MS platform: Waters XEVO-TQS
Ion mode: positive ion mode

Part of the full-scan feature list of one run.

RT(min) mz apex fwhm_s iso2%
7.32 590.333 1.3e8 10 -
7.32 590.397 1.3e8 8 -
7.32 590.461 1.3e8 10 -
7.32 590.589 1.3e8 10 -
7.32 590.525 1.3e8 10 -
7.32 590.077 1.3e8 10 -
7.32 590.013 1.3e8 8 -
7.32 359.526 1.3e8 165 -
7.32 546.030 1.3e8 8 -
7.32 546.094 1.3e8 8 -
7.32 546.158 1.3e8 8 -
7.32 546.222 1.3e8 8 -
7.32 546.286 1.3e8 8 -
7.32 546.350 1.3e8 10 -
7.32 546.414 1.3e8 8 -
7.32 546.542 1.3e8 8 -
7.32 502.239 1.3e8 8 -
7.32 502.303 1.3e8 8 -
7.32 502.495 1.3e8 8 -
7.32 546.606 1.3e8 8 -
7.32 545.966 1.3e8 8 -
7.32 502.367 1.3e8 8 -
7.32 502.175 1.3e8 8 -
7.32 502.431 1.3e8 8 -
7.32 502.111 1.3e8 8 -
7.32 546.478 1.3e8 8 -
7.32 502.559 1.3e8 8 -
7.32 546.670 1.3e8 8 -
7.32 545.902 1.3e8 8 -
7.32 546.734 1.2e8 8 -
7.32 502.623 1.2e8 8 -
7.32 458.382 1.1e8 8 -
7.32 458.318 1.0e8 8 -
7.32 458.190 9.9e7 8 -
7.32 458.446 9.9e7 6 -
7.32 458.254 9.7e7 8 -
7.32 457.998 9.1e7 10 -
7.32 458.510 8.8e7 6 -
7.36 145.144 1.3e8 171 -
7.36 145.080 1.3e8 171 -
7.36 145.016 1.3e8 171 -
7.36 144.952 1.3e8 171 -
7.36 145.208 1.3e8 171 -
7.36 144.888 1.3e8 171 -
7.36 144.632 1.3e8 171 -
7.36 144.568 1.3e8 171 -
7.36 144.824 1.3e8 171 -
7.36 144.760 1.3e8 171 -
7.36 144.696 1.3e8 171 -
7.36 145.272 1.3e8 171 -
7.39 144.504 1.3e8 169 -
7.39 146.873 1.3e8 139 -
7.39 146.809 1.3e8 139 -
7.39 146.937 1.3e8 137 -
7.39 147.130 1.3e8 137 -
7.39 147.001 1.3e8 139 -
7.39 147.065 1.3e8 137 -
7.43 147.194 1.3e8 133 -
7.43 146.681 1.3e8 128 -
7.46 146.745 1.3e8 137 -
7.49 551.792 1.3e8 6 -
7.49 551.856 1.3e8 6 -
7.49 551.920 1.3e8 6 -
7.49 551.728 1.3e8 6 -
7.49 551.664 1.3e8 6 -
7.49 551.152 1.3e8 6 -
7.49 551.216 1.3e8 6 -
7.49 551.280 1.3e8 6 -
7.49 551.344 1.3e8 8 -
7.49 551.408 1.3e8 6 -
7.49 551.472 1.3e8 8 -
7.49 551.536 1.3e8 8 -
7.49 551.600 1.3e8 8 -
7.49 529.320 1.3e8 8 -
7.49 529.384 1.3e8 8 -
7.53 145.336 1.3e8 141 -
7.53 628.425 1.0e8 16 -
7.53 628.297 1.0e8 16 -
7.53 628.361 9.8e7 16 -
7.53 628.489 9.7e7 16 -
7.53 628.041 9.1e7 18 -
7.53 628.553 8.9e7 16 -
7.53 628.617 8.6e7 14 -
7.56 777.526 1.3e8 6 -
7.56 777.462 1.3e8 6 -
7.56 777.398 1.3e8 6 -
7.56 777.270 1.3e8 8 -
7.56 359.526 1.3e8 165 -
7.56 777.334 1.3e8 6 -
7.56 777.206 1.3e8 8 -
7.56 776.182 1.3e8 8 -
7.56 776.118 1.3e8 10 -
7.56 776.054 1.3e8 8 -
7.56 775.990 1.3e8 8 -
7.56 775.926 1.3e8 8 -
7.56 775.862 1.3e8 8 -
7.56 777.142 1.3e8 8 -
7.56 777.078 1.3e8 8 -
7.56 777.014 1.3e8 8 -
7.56 776.950 1.3e8 8 -
7.56 776.886 1.3e8 8 -
7.56 776.822 1.3e8 8 -
7.56 776.758 1.3e8 8 -
7.56 776.694 1.3e8 8 -
7.56 776.246 1.3e8 10 -
7.56 776.630 1.3e8 8 -
7.56 776.502 1.3e8 10 -
7.56 776.438 1.3e8 10 -
7.56 776.374 1.3e8 10 -
7.56 776.310 1.3e8 10 -
7.56 776.566 1.3e8 8 -
7.56 775.798 1.3e8 6 -
7.56 584.443 1.1e8 14 -
7.56 584.379 1.1e8 14 -
7.56 584.507 1.0e8 14 -
7.56 584.251 1.0e8 14 -
7.56 584.315 1.0e8 14 -
7.56 584.123 1.0e8 14 -
7.56 584.571 1.0e8 14 -
7.56 584.187 9.8e7 16 -
7.56 584.635 9.2e7 14 -
7.56 584.059 9.0e7 16 -
7.60 540.396 1.1e8 14 -
7.60 540.460 1.1e8 14 -
7.60 540.268 1.1e8 14 -
7.60 540.332 1.1e8 14 -
7.60 540.524 1.1e8 14 -
7.60 540.204 1.0e8 14 -
7.60 540.140 9.9e7 14 -
7.60 540.012 9.3e7 14 -
7.60 540.076 9.2e7 14 -
7.60 540.588 8.9e7 14 -
7.70 146.937 1.3e8 137 -
7.70 146.873 1.3e8 139 -
7.70 146.809 1.3e8 139 -
7.70 146.745 1.3e8 137 -
7.70 147.130 1.3e8 137 -
7.70 147.065 1.3e8 137 -
7.70 147.001 1.3e8 139 -
7.70 145.336 1.3e8 141 -
7.70 360.422 1.3e8 169 -
7.70 361.447 1.3e8 165 -
7.83 147.130 1.3e8 137 -
7.94 359.590 1.3e8 165 -
8.04 359.974 1.3e8 165 -
8.07 359.654 1.3e8 165 -
8.07 361.511 1.3e8 165 -
8.14 144.568 1.3e8 171 -
8.14 145.272 1.3e8 171 -
8.14 359.718 1.3e8 165 -
8.17 360.358 1.3e8 165 -
8.21 358.374 1.3e8 165 -
8.28 360.038 1.3e8 163 -
8.28 360.102 1.3e8 163 -
8.28 360.166 1.3e8 163 -
8.28 360.294 1.3e8 163 -
8.28 359.782 1.3e8 165 -
8.28 359.910 1.3e8 163 -
8.28 359.974 1.3e8 165 -
8.28 359.846 1.3e8 165 -
8.28 361.511 1.3e8 165 -
8.28 654.481 9.0e7 96 -
8.31 360.230 1.3e8 163 -
8.31 361.639 1.3e8 110 -
8.31 362.791 1.3e8 82 -
8.31 361.831 1.3e8 80 -
8.31 361.703 1.3e8 82 -
8.31 361.767 1.3e8 80 -
8.34 358.374 1.3e8 165 -
8.38 491.483 1.3e8 6 -
8.38 491.419 1.3e8 6 -
8.38 491.547 1.3e8 6 -
8.38 491.355 1.3e8 6 -
8.38 491.291 1.3e8 6 -
8.38 491.227 1.2e8 10 -
8.41 788.665 1.3e8 10 -
8.41 788.089 1.3e8 10 -
8.41 788.025 1.3e8 14 -
8.41 788.153 1.3e8 18 -
8.41 788.601 1.3e8 12 -
8.41 788.537 1.3e8 14 -
8.41 788.473 1.3e8 14 -
8.41 788.409 1.3e8 18 -
8.41 788.345 1.3e8 18 -
8.41 788.281 1.3e8 18 -
8.41 788.217 1.3e8 14 -
8.41 832.134 1.3e8 10 -
8.41 832.710 1.3e8 12 -
8.41 832.646 1.3e8 14 -
8.41 832.582 1.3e8 10 -
8.41 832.518 1.3e8 10 -
8.41 832.454 1.3e8 12 -
8.41 832.390 1.3e8 10 -
8.41 832.326 1.3e8 10 -
8.41 832.262 1.3e8 10 -
8.41 832.198 1.3e8 10 -
8.41 744.429 1.3e8 12 -
8.41 744.493 1.3e8 14 -
8.41 744.364 1.3e8 14 -
8.41 832.838 1.3e8 6 -
